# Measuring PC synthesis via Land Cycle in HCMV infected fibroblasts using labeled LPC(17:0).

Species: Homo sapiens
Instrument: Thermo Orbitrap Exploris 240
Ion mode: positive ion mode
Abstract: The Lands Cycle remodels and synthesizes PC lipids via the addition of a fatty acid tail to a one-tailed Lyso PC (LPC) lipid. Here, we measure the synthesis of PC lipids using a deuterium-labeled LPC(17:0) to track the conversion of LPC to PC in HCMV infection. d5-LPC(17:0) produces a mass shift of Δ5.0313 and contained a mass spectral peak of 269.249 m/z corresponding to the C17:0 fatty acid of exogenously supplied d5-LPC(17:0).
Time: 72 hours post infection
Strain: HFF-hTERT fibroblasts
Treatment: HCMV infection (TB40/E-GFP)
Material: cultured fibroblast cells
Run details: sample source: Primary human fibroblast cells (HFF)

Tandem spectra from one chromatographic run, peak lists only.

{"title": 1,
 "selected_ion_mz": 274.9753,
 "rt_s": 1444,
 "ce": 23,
 "mz_values": [83.9092, 107.0354, 107.9283, 116.0347, 116.9505, 156.9148, 208.9935],
 "intensity_values": [95, 98, 95, 94, 100, 100, 99]}

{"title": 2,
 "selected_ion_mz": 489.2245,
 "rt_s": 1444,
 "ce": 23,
 "mz_values": [53.0534, 95.8916, 108.0598, 108.1130, 116.8566, 123.9961, 138.8530, 185.1974, 198.8791, 201.9823, 227.0316, 227.8586, 228.7520, 228.9388, 297.2830, 418.9985, 452.8090, 489.2252],
 "intensity_values": [6, 6, 6, 7, 7, 6, 7, 6, 7, 6, 6, 7, 6, 6, 6, 7, 7, 100]}

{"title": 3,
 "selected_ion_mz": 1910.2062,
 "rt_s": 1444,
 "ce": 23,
 "mz_values": [175.2357, 178.0046, 191.0488, 198.1427, 202.0888, 262.3129, 271.6858, 314.6051, 321.6450, 455.9060, 1069.6112, 1130.3594, 1135.6799],
 "intensity_values": [53, 58, 62, 64, 100, 61, 57, 64, 58, 65, 64, 66, 71]}

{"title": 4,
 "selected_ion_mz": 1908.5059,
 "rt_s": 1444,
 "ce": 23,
 "mz_values": [396.6049, 1574.4902],
 "intensity_values": [97, 100]}

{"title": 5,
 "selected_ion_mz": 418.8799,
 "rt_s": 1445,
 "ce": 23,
 "mz_values": [76.0365, 78.0823, 116.8674, 161.9500, 282.9045, 300.1656],
 "intensity_values": [73, 75, 84, 70, 100, 76]}

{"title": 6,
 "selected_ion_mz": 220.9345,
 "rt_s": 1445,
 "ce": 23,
 "mz_values": [55.0500, 64.9437, 90.9767, 137.0342, 138.1584, 144.1428, 169.1184],
 "intensity_values": [21, 20, 100, 28, 21, 21, 21]}

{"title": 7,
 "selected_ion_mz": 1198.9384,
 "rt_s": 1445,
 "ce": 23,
 "mz_values": [174.4332, 180.1073, 245.5582],
 "intensity_values": [88, 92, 100]}

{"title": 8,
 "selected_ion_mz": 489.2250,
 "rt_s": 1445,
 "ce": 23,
 "mz_values": [52.4138, 54.7917, 64.5739, 67.5419, 67.7358, 79.2815, 82.4502, 89.9875, 127.7299, 149.0762, 197.5668, 218.5186, 278.1680],
 "intensity_values": [84, 84, 83, 91, 98, 86, 95, 97, 84, 83, 87, 97, 100]}

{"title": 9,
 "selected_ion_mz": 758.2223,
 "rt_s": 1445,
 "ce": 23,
 "mz_values": [80.9476, 114.8655, 141.8129, 147.0130, 149.0450, 167.0559, 221.0846, 225.0432, 239.0953, 256.1913, 281.0508, 295.1035, 299.0616, 299.0816, 313.1123, 323.0860, 326.8131, 341.0195, 355.0699, 359.0286, 404.3946, 415.0370, 429.0885, 503.1077],
 "intensity_values": [5, 4, 4, 4, 8, 11, 13, 7, 20, 4, 31, 8, 100, 7, 5, 4, 4, 5, 35, 46, 5, 38, 70, 48]}

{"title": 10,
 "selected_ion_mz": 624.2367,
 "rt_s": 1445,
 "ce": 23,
 "mz_values": [78.0039, 153.9063, 279.2922, 379.9157, 447.0818, 460.9162, 516.1816],
 "intensity_values": [91, 100, 81, 90, 92, 88, 90]}

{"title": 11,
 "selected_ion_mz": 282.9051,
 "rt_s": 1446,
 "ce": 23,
 "mz_values": [56.0647, 92.9000, 112.0479, 253.8472],
 "intensity_values": [79, 73, 98, 100]}

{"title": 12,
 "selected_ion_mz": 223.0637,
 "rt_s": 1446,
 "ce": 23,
 "mz_values": [59.0892, 209.0676, 223.0633],
 "intensity_values": [12, 11, 100]}

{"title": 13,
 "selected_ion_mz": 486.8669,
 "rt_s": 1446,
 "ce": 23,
 "mz_values": [57.5966, 59.0157, 60.5390, 63.3526, 128.1378, 206.5197, 255.4984, 379.0450],
 "intensity_values": [91, 87, 100, 79, 87, 95, 86, 92]}

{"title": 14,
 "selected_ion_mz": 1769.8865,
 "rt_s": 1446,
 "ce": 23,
 "mz_values": [202.0889, 202.4915, 264.3325, 295.2698, 476.8752, 647.1478, 656.3594, 722.1526, 964.5007, 1057.2496, 1084.7023, 1143.8284, 1190.7151],
 "intensity_values": [100, 48, 48, 53, 52, 53, 50, 51, 50, 54, 47, 61, 59]}

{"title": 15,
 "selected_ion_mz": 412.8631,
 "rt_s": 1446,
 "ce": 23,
 "mz_values": [123.0408, 282.9055, 339.2006],
 "intensity_values": [59, 100, 63]}

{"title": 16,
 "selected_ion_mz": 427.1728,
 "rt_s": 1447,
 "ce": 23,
 "mz_values": [52.0652, 107.8564, 113.0422, 183.8958, 427.1713],
 "intensity_values": [16, 21, 20, 18, 100]}

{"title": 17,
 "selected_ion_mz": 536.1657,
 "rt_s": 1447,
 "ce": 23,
 "mz_values": [65.9624, 110.1364, 114.9923, 155.1150, 281.0503, 299.0616, 407.7222, 415.0363, 444.0415, 526.0303],
 "intensity_values": [27, 23, 28, 26, 31, 100, 25, 49, 26, 26]}

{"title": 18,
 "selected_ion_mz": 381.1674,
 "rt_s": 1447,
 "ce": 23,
 "mz_values": [67.8836, 86.9267, 110.9614, 142.0272, 180.8800, 221.0188, 303.2905, 343.3794, 362.7379, 381.1672],
 "intensity_values": [5, 5, 6, 6, 6, 7, 5, 5, 6, 100]}

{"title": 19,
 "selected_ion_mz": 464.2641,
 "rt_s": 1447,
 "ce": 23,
 "mz_values": [100.1341, 120.1538, 215.0245, 244.9068, 277.9167, 369.7866],
 "intensity_values": [79, 74, 100, 82, 76, 81]}

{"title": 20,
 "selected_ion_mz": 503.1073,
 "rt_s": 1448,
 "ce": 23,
 "mz_values": [75.8814, 77.8915, 115.0122, 149.0451, 281.0504, 299.0617, 373.1783, 415.0373, 503.1066],
 "intensity_values": [21, 21, 22, 27, 35, 100, 19, 77, 24]}

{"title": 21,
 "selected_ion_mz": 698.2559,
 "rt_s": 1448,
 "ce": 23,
 "mz_values": [221.0847, 236.1202, 242.0002, 295.1039, 369.1215, 407.3834, 421.4206],
 "intensity_values": [67, 75, 66, 71, 100, 70, 72]}

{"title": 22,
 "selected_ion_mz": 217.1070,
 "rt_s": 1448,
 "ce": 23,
 "mz_values": [67.0395, 155.0704, 203.2097, 217.1068],
 "intensity_values": [14, 25, 15, 100]}

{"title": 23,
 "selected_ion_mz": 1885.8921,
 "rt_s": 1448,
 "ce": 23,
 "mz_values": [175.2133, 187.0720, 202.0656, 209.2863, 609.2010, 620.2089, 620.6281, 956.1047, 1010.0201, 1229.6184, 1331.1808, 1474.8580, 1590.9995],
 "intensity_values": [61, 66, 100, 70, 60, 64, 65, 67, 77, 69, 68, 81, 86]}

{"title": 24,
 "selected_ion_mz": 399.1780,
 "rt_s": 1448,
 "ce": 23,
 "mz_values": [123.8841, 183.9539, 202.0655, 210.1365, 216.1027, 269.3175, 399.1778],
 "intensity_values": [2, 3, 5, 2, 3, 2, 100]}

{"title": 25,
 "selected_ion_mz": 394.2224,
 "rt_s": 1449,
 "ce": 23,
 "mz_values": [69.8915, 70.1038, 80.1109, 88.1155, 106.0731, 150.8169, 317.8349],
 "intensity_values": [91, 86, 79, 94, 93, 84, 100]}

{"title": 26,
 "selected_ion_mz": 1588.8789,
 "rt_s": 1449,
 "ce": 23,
 "mz_values": [165.5863, 177.3293, 271.8547, 326.7527, 327.6384, 337.2889, 797.1420, 826.1816, 1313.2457],
 "intensity_values": [100, 85, 99, 91, 91, 77, 92, 81, 87]}

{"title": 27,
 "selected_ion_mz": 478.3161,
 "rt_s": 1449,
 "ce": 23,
 "mz_values": [60.9950, 97.0515, 124.9934, 191.1323, 218.9576],
 "intensity_values": [73, 76, 82, 100, 89]}

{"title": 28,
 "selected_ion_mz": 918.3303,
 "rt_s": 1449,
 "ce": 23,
 "mz_values": [112.8849, 131.1003, 169.9015, 170.0065, 272.9349, 339.2164, 433.8215, 622.7026, 631.1923, 689.6889],
 "intensity_values": [82, 84, 79, 84, 83, 100, 92, 88, 85, 80]}

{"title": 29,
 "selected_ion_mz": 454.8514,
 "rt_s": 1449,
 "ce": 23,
 "mz_values": [96.9260, 103.9975, 202.0656, 238.8333, 259.2849, 324.8922],
 "intensity_values": [49, 53, 100, 49, 49, 52]}

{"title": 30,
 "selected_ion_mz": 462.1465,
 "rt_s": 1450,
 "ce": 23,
 "mz_values": [55.3178, 56.7671, 57.3174, 64.1971, 78.2814, 87.2048, 89.5062, 91.8097, 94.2069, 138.2886, 236.0812, 346.5988],
 "intensity_values": [93, 89, 89, 88, 87, 77, 98, 93, 91, 100, 95, 90]}

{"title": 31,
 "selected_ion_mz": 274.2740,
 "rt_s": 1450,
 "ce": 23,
 "mz_values": [54.0424, 63.1792, 77.2782, 79.7103, 87.3007, 113.7927, 116.6759, 125.1639, 129.1858, 137.7849, 274.2741],
 "intensity_values": [9, 10, 8, 9, 8, 10, 9, 9, 9, 9, 100]}

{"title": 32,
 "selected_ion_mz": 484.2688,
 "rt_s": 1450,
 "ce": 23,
 "mz_values": [72.7426, 88.6094, 94.8282, 135.7585, 141.7238, 150.2451, 162.5299, 177.7965, 259.6815, 327.4200, 335.0827, 350.4474, 484.2748],
 "intensity_values": [31, 29, 27, 36, 29, 35, 39, 30, 33, 32, 35, 29, 100]}

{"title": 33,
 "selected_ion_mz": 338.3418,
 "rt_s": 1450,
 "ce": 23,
 "mz_values": [57.9302, 70.8788, 100.8959, 102.1127, 108.9766, 197.9946, 209.7894, 283.9792, 336.3441, 338.3413],
 "intensity_values": [63, 57, 50, 50, 46, 66, 61, 62, 64, 100]}

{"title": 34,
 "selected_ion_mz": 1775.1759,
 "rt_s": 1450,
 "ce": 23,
 "mz_values": [188.6140, 230.0983, 240.8247, 330.6669, 343.7469, 585.1417, 852.2693, 904.6194, 936.8623, 1009.3867, 1148.6899, 1249.0682, 1608.7129, 1633.5542],
 "intensity_values": [81, 100, 79, 75, 77, 86, 88, 83, 86, 83, 87, 79, 75, 99]}

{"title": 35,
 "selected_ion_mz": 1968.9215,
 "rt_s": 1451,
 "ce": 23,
 "mz_values": [456.6692, 464.7534, 484.2585, 535.3896, 543.7744, 555.5280, 1321.2848, 1588.1982],
 "intensity_values": [83, 74, 70, 85, 92, 77, 78, 100]}

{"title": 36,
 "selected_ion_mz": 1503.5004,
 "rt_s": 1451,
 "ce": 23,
 "mz_values": [224.4975, 247.5029, 456.5340, 464.2554],
 "intensity_values": [91, 91, 100, 99]}

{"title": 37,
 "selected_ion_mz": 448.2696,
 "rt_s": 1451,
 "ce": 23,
 "mz_values": [125.8504, 188.8254, 206.8741, 279.3443],
 "intensity_values": [100, 95, 91, 95]}

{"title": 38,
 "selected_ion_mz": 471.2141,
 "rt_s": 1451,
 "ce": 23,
 "mz_values": [97.9775, 239.8043, 259.0957, 298.7194, 327.3185, 331.8622, 471.2149],
 "intensity_values": [30, 26, 34, 26, 26, 32, 100]}

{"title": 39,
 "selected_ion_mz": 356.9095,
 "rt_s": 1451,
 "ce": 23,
 "mz_values": [62.0090, 187.1726, 191.1694, 243.8841, 287.0064],
 "intensity_values": [84, 78, 78, 84, 100]}

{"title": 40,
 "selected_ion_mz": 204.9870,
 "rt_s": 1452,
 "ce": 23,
 "mz_values": [84.9595, 88.9781, 166.9501, 204.9869],
 "intensity_values": [11, 19, 11, 100]}
